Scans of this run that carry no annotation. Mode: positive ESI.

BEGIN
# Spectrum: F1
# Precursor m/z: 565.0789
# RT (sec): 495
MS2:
• 116.966 → 2
• 149.060 → 2
• 159.016 → 2
• 163.112 → 1
• 165.060 → 1
• 195.036 → 22
• 268.949 → 4
• 311.001 → 4
• 329.007 → 11
• 353.041 → 1
• 371.051 → 100
• 547.055 → 1
• 565.074 → 9
END

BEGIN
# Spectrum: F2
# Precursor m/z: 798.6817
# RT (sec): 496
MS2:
• 184.074 → 15
• 217.020 → 2
• 250.256 → 5
• 252.271 → 1
• 264.269 → 22
• 268.268 → 1
• 282.278 → 5
• 354.378 → 2
• 411.045 → 5
• 588.603 → 2
• 600.605 → 13
• 602.621 → 1
• 618.615 → 43
• 636.623 → 3
• 636.648 → 1
• 780.665 → 100
• 787.655 → 2
• 788.680 → 1
END

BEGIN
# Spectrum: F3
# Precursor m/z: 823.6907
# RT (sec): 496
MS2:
• 640.599 → 50
• 764.592 → 100
• 821.022 → 2
END

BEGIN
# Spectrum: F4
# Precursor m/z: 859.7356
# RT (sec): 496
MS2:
• 184.074 → 16
• 475.376 → 1
• 640.600 → 2
• 764.581 → 1
• 764.603 → 2
• 801.683 → 100
• 859.732 → 15
END

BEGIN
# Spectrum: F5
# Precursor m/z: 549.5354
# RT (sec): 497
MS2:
• 107.050 → 16
• 108.053 → 5
• 121.065 → 2
• 149.060 → 46
• 150.063 → 18
• 163.112 → 6
• 164.116 → 3
• 167.071 → 26
• 168.074 → 9
• 205.123 → 4
• 206.126 → 2
• 219.174 → 3
• 220.178 → 2
• 419.352 → 33
• 420.355 → 90
• 475.415 → 20
• 476.419 → 100
• 532.479 → 20
END

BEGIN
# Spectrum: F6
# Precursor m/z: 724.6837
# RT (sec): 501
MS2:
• 59.062 → 14
• 203.181 → 2
• 361.261 → 3
• 361.280 → 9
• 364.251 → 4
• 427.015 → 9
• 609.584 → 8
• 621.032 → 4
• 648.603 → 2
• 666.643 → 7
• 689.477 → 4
• 689.607 → 15
• 707.500 → 18
• 707.529 → 3
• 724.693 → 100
END

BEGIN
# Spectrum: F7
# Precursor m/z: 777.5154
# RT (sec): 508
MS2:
• 184.074 → 37
• 185.080 → 1
• 331.280 → 4
• 355.080 → 2
• 363.290 → 2
• 377.203 → 10
• 395.205 → 2
• 405.226 → 6
• 429.253 → 2
• 430.261 → 3
• 447.248 → 2
• 479.268 → 2
• 615.577 → 3
• 619.528 → 5
• 717.490 → 100
• 721.592 → 7
• 775.127 → 3
• 777.521 → 25
END

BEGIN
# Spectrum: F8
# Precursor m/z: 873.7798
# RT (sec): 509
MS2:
• 184.073 → 15
• 797.694 → 1
• 815.697 → 100
END

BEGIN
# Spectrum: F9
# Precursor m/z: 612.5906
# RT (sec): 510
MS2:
• 257.246 → 2
• 264.265 → 51
• 265.258 → 5
• 313.275 → 69
• 313.302 → 6
• 339.290 → 58
• 577.518 → 100
• 579.539 → 15
• 594.611 → 2
• 595.527 → 22
• 610.636 → 7
END

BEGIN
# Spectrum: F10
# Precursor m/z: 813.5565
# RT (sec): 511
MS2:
• 124.999 → 2
• 184.073 → 100
• 217.018 → 48
• 264.267 → 3
• 265.269 → 2
• 615.614 → 2
• 619.524 → 72
• 632.632 → 2
• 633.633 → 7
• 795.679 → 22
• 813.552 → 35
END

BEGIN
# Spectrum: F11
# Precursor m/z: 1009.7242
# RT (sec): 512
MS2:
• 184.073 → 13
• 413.265 → 1
• 815.698 → 100
• 1009.726 → 24
END

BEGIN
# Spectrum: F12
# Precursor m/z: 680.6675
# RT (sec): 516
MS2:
• 59.063 → 12
• 264.269 → 1
• 383.314 → 1
• 439.203 → 1
• 495.264 → 4
• 551.327 → 4
• 565.541 → 1
• 575.497 → 1
• 604.600 → 4
• 607.385 → 5
• 620.524 → 1
• 622.612 → 2
• 645.566 → 1
• 662.651 → 1
• 663.453 → 14
• 670.601 → 1
• 680.666 → 100
END

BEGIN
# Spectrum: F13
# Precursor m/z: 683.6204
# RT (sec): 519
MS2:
• 59.063 → 34
• 60.066 → 4
• 342.323 → 1
• 569.427 → 1
• 579.531 → 2
• 605.536 → 4
• 606.560 → 2
• 606.620 → 1
• 607.619 → 2
• 623.306 → 4
• 625.624 → 2
• 648.558 → 1
• 648.602 → 1
• 665.608 → 1
• 666.448 → 3
• 666.591 → 1
• 681.468 → 1
• 683.613 → 100
END

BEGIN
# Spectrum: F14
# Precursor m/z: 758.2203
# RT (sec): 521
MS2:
• 147.066 → 2
• 184.074 → 11
• 207.033 → 1
• 221.085 → 3
• 281.051 → 14
• 295.107 → 1
• 299.061 → 2
• 326.967 → 2
• 341.019 → 7
• 355.071 → 5
• 359.034 → 1
• 369.121 → 1
• 415.039 → 5
• 429.092 → 7
• 503.105 → 11
• 741.505 → 1
• 755.775 → 1
• 758.219 → 100
END

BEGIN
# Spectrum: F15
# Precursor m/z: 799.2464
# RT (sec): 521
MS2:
• 59.063 → 6
• 184.073 → 4
• 217.018 → 59
• 337.279 → 1
• 393.037 → 3
• 411.046 → 100
• 587.058 → 5
• 605.077 → 31
• 781.081 → 2
• 799.244 → 57
END

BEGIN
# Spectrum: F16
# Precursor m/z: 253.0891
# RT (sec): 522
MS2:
• 59.064 → 46
• 88.938 → 2
• 114.953 → 2
• 116.969 → 73
• 134.980 → 6
• 152.991 → 3
• 195.037 → 100
• 253.091 → 10
END

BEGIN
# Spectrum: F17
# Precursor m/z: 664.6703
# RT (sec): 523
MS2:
• 59.062 → 17
• 265.272 → 4
• 278.284 → 5
• 279.286 → 7
• 280.294 → 4
• 282.278 → 4
• 370.348 → 6
• 496.266 → 11
• 552.329 → 5
• 608.378 → 5
• 608.399 → 5
• 628.614 → 24
• 629.545 → 8
• 646.637 → 100
• 647.530 → 5
• 647.544 → 11
• 647.569 → 7
• 664.664 → 99
END

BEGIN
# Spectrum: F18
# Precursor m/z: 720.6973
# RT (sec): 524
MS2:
• 59.063 → 8
• 184.070 → 2
• 369.363 → 1
• 579.533 → 13
• 605.550 → 1
• 635.549 → 1
• 644.631 → 2
• 644.654 → 1
• 662.507 → 1
• 662.645 → 1
• 685.642 → 1
• 718.348 → 1
• 720.695 → 100
END

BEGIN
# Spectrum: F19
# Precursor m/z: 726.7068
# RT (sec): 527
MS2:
• 59.064 → 8
• 337.286 → 2
• 369.353 → 2
• 370.357 → 6
• 371.358 → 2
• 427.397 → 2
• 441.238 → 3
• 453.343 → 2
• 453.379 → 2
• 537.483 → 2
• 551.497 → 4
• 579.536 → 5
• 585.524 → 3
• 619.518 → 2
• 667.488 → 8
• 668.613 → 7
• 668.647 → 2
• 726.704 → 100
END

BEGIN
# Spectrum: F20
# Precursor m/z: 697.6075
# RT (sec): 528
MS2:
• 59.063 → 19
• 149.134 → 2
• 161.128 → 5
• 259.240 → 4
• 293.212 → 12
• 294.212 → 7
• 311.219 → 12
• 312.226 → 7
• 369.352 → 57
• 370.354 → 85
• 503.260 → 5
• 582.518 → 4
• 582.539 → 6
• 582.556 → 9
• 650.642 → 3
• 680.540 → 7
• 680.582 → 9
• 697.604 → 100
END

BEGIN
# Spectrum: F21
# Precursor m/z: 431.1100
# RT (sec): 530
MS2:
• 116.968 → 16
• 134.980 → 3
• 195.036 → 63
• 237.083 → 100
• 413.093 → 2
• 431.108 → 3
END

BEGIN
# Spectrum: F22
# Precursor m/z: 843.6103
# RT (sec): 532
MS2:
• 59.063 → 6
• 184.073 → 31
• 195.035 → 4
• 217.018 → 73
• 218.022 → 17
• 647.560 → 8
• 648.557 → 30
• 649.564 → 100
• 723.544 → 14
• 724.540 → 4
• 783.556 → 4
• 783.612 → 3
• 785.568 → 9
• 785.594 → 5
• 785.638 → 4
• 825.739 → 5
• 828.681 → 3
• 841.006 → 4
END

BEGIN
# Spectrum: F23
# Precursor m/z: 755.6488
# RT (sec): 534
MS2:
• 59.064 → 8
• 59.071 → 2
• 131.085 → 11
• 369.366 → 5
• 608.568 → 8
• 738.555 → 5
• 755.652 → 100
END

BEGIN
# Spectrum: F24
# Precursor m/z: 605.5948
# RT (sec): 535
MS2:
• 195.038 → 31
• 217.016 → 65
• 411.035 → 22
• 411.050 → 100
• 411.059 → 44
• 588.388 → 80
END

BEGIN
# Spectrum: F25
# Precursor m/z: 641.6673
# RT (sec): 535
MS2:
• 195.040 → 3
• 267.265 → 2
• 341.307 → 22
• 606.548 → 13
• 607.563 → 100
• 608.561 → 2
• 623.682 → 2
• 624.546 → 2
END

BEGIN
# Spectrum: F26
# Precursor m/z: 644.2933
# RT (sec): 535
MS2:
• 268.272 → 1
• 341.306 → 13
• 342.309 → 22
• 343.312 → 11
• 607.567 → 5
• 608.568 → 40
• 609.570 → 100
• 627.581 → 3
END

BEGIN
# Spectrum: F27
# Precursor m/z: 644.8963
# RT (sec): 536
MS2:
• 268.272 → 1
• 341.306 → 11
• 342.309 → 21
• 343.312 → 15
• 607.566 → 6
• 608.569 → 6
• 609.569 → 100
• 627.582 → 4
END

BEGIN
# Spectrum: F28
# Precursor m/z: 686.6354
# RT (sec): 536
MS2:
• 59.063 → 19
• 60.066 → 3
• 62.063 → 4
• 267.274 → 1
• 341.016 → 2
• 341.302 → 3
• 342.308 → 3
• 370.351 → 2
• 385.310 → 3
• 607.570 → 18
• 608.570 → 20
• 609.576 → 6
• 609.596 → 2
• 625.583 → 1
• 651.562 → 2
• 651.581 → 3
• 651.600 → 3
• 686.637 → 100
END

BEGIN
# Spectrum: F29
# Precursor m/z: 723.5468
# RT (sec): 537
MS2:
• 323.227 → 24
• 341.235 → 6
• 341.307 → 2
• 370.355 → 1
• 379.254 → 3
• 383.248 → 1
• 397.260 → 2
• 603.501 → 1
• 607.496 → 1
• 607.529 → 1
• 608.575 → 1
• 621.508 → 1
• 663.521 → 38
• 681.534 → 2
• 705.550 → 1
• 706.496 → 4
• 721.214 → 1
• 723.542 → 100
END

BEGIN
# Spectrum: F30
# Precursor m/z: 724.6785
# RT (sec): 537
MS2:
• 83.087 → 2
• 100.113 → 40
• 323.226 → 16
• 324.232 → 9
• 341.237 → 3
• 342.241 → 2
• 361.275 → 1
• 369.353 → 1
• 379.248 → 1
• 380.266 → 1
• 397.266 → 1
• 607.569 → 1
• 608.504 → 2
• 663.512 → 6
• 664.524 → 38
• 682.560 → 1
• 722.240 → 1
• 724.680 → 100
END

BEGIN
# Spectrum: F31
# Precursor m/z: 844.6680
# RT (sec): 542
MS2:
• 116.968 → 5
• 134.979 → 1
• 184.073 → 25
• 185.077 → 3
• 195.036 → 100
• 217.017 → 3
• 218.022 → 1
• 632.631 → 5
• 648.555 → 1
• 649.564 → 3
• 650.566 → 6
• 650.638 → 4
• 784.459 → 2
• 786.598 → 21
END

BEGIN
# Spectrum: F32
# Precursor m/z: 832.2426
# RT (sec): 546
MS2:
• 184.073 → 3
• 221.084 → 4
• 266.999 → 1
• 281.052 → 7
• 299.064 → 1
• 341.017 → 4
• 355.071 → 22
• 400.986 → 1
• 415.038 → 3
• 429.090 → 4
• 503.107 → 3
• 577.127 → 1
• 596.596 → 1
• 649.515 → 1
• 772.605 → 2
• 773.504 → 2
• 815.214 → 1
• 832.239 → 100
END

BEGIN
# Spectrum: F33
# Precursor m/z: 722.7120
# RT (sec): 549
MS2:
• 59.063 → 11
• 264.266 → 1
• 369.353 → 2
• 607.563 → 2
• 623.650 → 1
• 646.651 → 4
• 664.661 → 1
• 704.679 → 1
• 705.497 → 1
• 722.712 → 100
END

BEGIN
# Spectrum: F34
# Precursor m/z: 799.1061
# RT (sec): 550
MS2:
• 217.018 → 56
• 393.037 → 3
• 411.046 → 100
• 587.062 → 4
• 605.073 → 33
• 780.723 → 1
• 799.100 → 20
END

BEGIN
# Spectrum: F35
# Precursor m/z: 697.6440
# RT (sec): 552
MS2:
• 59.063 → 19
• 311.295 → 1
• 339.282 → 1
• 369.356 → 1
• 370.352 → 3
• 398.360 → 2
• 469.349 → 1
• 579.537 → 2
• 580.533 → 4
• 580.563 → 2
• 581.553 → 1
• 582.537 → 16
• 634.639 → 3
• 652.666 → 8
• 662.601 → 2
• 679.673 → 11
• 680.423 → 1
• 697.640 → 100
END

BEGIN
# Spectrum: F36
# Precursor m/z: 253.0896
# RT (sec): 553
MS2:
• 59.063 → 48
• 88.938 → 2
• 114.952 → 3
• 116.968 → 74
• 134.979 → 6
• 152.989 → 3
• 195.037 → 100
• 253.090 → 9
END

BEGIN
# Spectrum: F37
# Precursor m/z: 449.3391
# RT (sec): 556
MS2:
• 59.064 → 100
• 116.970 → 18
• 149.027 → 9
• 195.028 → 13
• 195.036 → 17
• 195.050 → 16
• 253.090 → 11
• 254.089 → 8
• 255.210 → 8
• 376.036 → 18
• 449.345 → 62
END

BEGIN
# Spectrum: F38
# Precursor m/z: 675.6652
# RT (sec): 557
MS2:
• 281.284 → 2
• 360.351 → 37
• 638.574 → 3
• 640.624 → 100
• 641.691 → 2
• 641.921 → 2
• 642.068 → 1
• 642.284 → 6
• 642.669 → 1
• 658.637 → 6
• 675.659 → 11
END

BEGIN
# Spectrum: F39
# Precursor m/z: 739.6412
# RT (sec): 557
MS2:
• 59.063 → 5
• 180.002 → 2
• 478.325 → 3
• 680.620 → 100
• 681.621 → 22
• 681.645 → 4
• 721.643 → 5
• 737.243 → 2
• 739.638 → 56
END

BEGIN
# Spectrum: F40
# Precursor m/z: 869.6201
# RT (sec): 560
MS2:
• 184.076 → 2
• 217.017 → 48
• 587.471 → 1
• 640.631 → 1
• 675.585 → 100
• 680.624 → 3
• 681.611 → 2
• 809.567 → 2
• 810.589 → 1
• 811.598 → 9
• 811.637 → 1
• 811.669 → 2
• 869.613 → 97
END

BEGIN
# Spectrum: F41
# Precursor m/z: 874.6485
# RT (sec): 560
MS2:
• 195.035 → 1
• 217.017 → 45
• 577.519 → 1
• 680.619 → 100
• 874.646 → 90
END

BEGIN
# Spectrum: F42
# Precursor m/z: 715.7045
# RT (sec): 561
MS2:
• 59.063 → 100
• 165.092 → 3
• 195.037 → 8
• 370.357 → 11
• 445.209 → 5
• 463.215 → 7
• 680.640 → 4
• 713.373 → 7
END

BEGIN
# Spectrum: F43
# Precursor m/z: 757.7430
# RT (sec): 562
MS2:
• 55.055 → 1
• 83.089 → 1
• 100.113 → 23
• 184.074 → 3
• 337.239 → 6
• 338.245 → 4
• 355.070 → 1
• 355.255 → 2
• 356.250 → 1
• 397.279 → 1
• 416.316 → 2
• 417.306 → 1
• 675.586 → 39
• 697.585 → 20
• 755.170 → 2
• 757.738 → 100
END

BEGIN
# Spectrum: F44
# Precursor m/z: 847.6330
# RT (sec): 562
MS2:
• 116.968 → 6
• 184.074 → 3
• 185.072 → 1
• 195.036 → 100
• 430.371 → 2
• 550.495 → 1
• 662.608 → 1
• 677.594 → 1
• 680.602 → 4
• 680.623 → 13
• 682.594 → 2
• 697.599 → 1
• 748.640 → 1
• 787.585 → 5
• 789.613 → 8
• 829.610 → 3
• 830.700 → 2
• 847.643 → 51
END

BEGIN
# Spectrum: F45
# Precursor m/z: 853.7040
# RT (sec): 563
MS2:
• 59.063 → 4
• 116.968 → 5
• 184.074 → 2
• 195.036 → 100
• 196.039 → 15
• 659.655 → 4
• 681.620 → 1
• 793.559 → 3
• 793.598 → 2
• 794.606 → 1
• 795.602 → 1
• 795.626 → 1
END

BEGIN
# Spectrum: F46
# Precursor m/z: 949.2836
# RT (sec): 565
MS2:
• 59.063 → 7
• 342.302 → 1
• 680.605 → 2
• 742.541 → 1
• 946.617 → 2
• 949.287 → 100
END

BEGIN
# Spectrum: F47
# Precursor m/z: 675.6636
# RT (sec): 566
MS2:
• 360.353 → 16
• 640.628 → 100
• 658.638 → 2
• 675.664 → 7
END

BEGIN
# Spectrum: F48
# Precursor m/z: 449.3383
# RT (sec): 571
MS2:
• 59.063 → 95
• 60.071 → 3
• 195.035 → 3
• 197.046 → 2
• 239.004 → 4
• 364.890 → 7
• 449.333 → 100
END

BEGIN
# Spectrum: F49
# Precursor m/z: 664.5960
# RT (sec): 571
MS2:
• 264.263 → 11
• 277.211 → 14
• 278.214 → 13
• 295.222 → 22
• 296.226 → 31
• 313.291 → 9
• 367.336 → 40
• 369.183 → 8
• 369.352 → 98
• 370.357 → 100
• 496.261 → 8
• 608.396 → 34
• 629.530 → 14
• 629.621 → 7
• 646.559 → 7
• 646.634 → 14
• 646.671 → 11
• 647.553 → 26
END

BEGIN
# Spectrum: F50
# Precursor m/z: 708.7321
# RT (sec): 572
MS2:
• 59.063 → 13
• 179.178 → 3
• 295.224 → 6
• 313.270 → 1
• 367.336 → 16
• 369.345 → 13
• 369.365 → 3
• 370.371 → 2
• 411.367 → 3
• 435.402 → 6
• 593.520 → 15
• 593.579 → 4
• 593.601 → 3
• 663.444 → 3
• 673.587 → 1
• 673.616 → 6
• 691.569 → 1
• 708.734 → 100
END

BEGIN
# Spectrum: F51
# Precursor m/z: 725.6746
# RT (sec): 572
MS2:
• 59.063 → 100
• 195.042 → 6
• 524.474 → 10
• 542.486 → 37
• 666.468 → 27
• 666.500 → 6
END

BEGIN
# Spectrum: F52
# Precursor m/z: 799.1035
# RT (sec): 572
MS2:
• 217.019 → 46
• 227.055 → 2
• 393.041 → 3
• 409.737 → 1
• 411.046 → 100
• 587.063 → 5
• 605.074 → 28
• 781.086 → 1
• 799.099 → 17
END

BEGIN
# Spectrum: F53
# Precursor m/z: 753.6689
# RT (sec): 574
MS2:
• 59.063 → 12
• 102.067 → 1
• 163.146 → 1
• 341.306 → 2
• 392.296 → 1
• 580.542 → 3
• 612.544 → 3
• 694.535 → 1
• 753.667 → 100
END

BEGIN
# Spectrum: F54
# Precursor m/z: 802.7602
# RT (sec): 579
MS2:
• 184.071 → 13
• 264.268 → 8
• 502.501 → 9
• 503.410 → 8
• 504.518 → 3
• 505.427 → 13
• 520.511 → 11
• 521.517 → 4
• 522.522 → 33
• 538.517 → 3
• 540.535 → 8
• 546.523 → 5
• 547.475 → 4
• 573.483 → 8
• 601.521 → 34
• 784.750 → 54
• 785.662 → 3
• 802.757 → 100
END

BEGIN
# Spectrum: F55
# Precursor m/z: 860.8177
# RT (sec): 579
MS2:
• 59.063 → 4
• 184.074 → 2
• 195.035 → 6
• 522.509 → 2
• 547.472 → 7
• 549.483 → 4
• 561.442 → 2
• 561.468 → 3
• 573.486 → 42
• 575.499 → 25
• 589.466 → 2
• 589.490 → 3
• 601.519 → 72
• 603.541 → 5
• 802.664 → 3
• 843.691 → 5
• 843.716 → 5
• 860.811 → 100
END

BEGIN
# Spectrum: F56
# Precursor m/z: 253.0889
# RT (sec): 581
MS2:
• 59.063 → 41
• 88.938 → 2
• 114.953 → 3
• 116.969 → 73
• 134.979 → 6
• 152.989 → 2
• 195.037 → 100
• 253.091 → 12
END

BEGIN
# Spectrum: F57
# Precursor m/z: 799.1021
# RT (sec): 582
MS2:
• 217.018 → 56
• 393.035 → 3
• 411.047 → 100
• 587.056 → 4
• 605.077 → 26
• 781.079 → 2
• 799.104 → 19
END

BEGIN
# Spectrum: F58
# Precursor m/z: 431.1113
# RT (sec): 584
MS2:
• 116.967 → 18
• 134.978 → 3
• 152.990 → 2
• 177.021 → 1
• 195.035 → 74
• 237.082 → 100
• 371.039 → 1
• 431.108 → 11
END

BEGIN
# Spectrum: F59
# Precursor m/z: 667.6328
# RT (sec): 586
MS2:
• 59.063 → 27
• 195.040 → 4
• 311.290 → 3
• 367.330 → 5
• 368.337 → 1
• 368.350 → 2
• 369.351 → 14
• 369.371 → 3
• 370.355 → 2
• 370.372 → 1
• 529.767 → 5
• 650.629 → 5
• 667.635 → 100
END

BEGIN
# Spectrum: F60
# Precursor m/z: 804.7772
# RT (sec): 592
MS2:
• 504.519 → 3
• 505.426 → 6
• 507.440 → 10
• 519.439 → 4
• 522.523 → 36
• 531.446 → 3
• 533.458 → 12
• 540.532 → 14
• 545.458 → 5
• 547.473 → 12
• 561.484 → 6
• 575.503 → 13
• 589.518 → 5
• 603.538 → 11
• 621.486 → 4
• 745.471 → 6
• 786.765 → 17
• 804.771 → 100
END

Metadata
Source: Homo sapiens
Method: positive mode QTOF
Material: fasted plasma
Clinical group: healthy control
Data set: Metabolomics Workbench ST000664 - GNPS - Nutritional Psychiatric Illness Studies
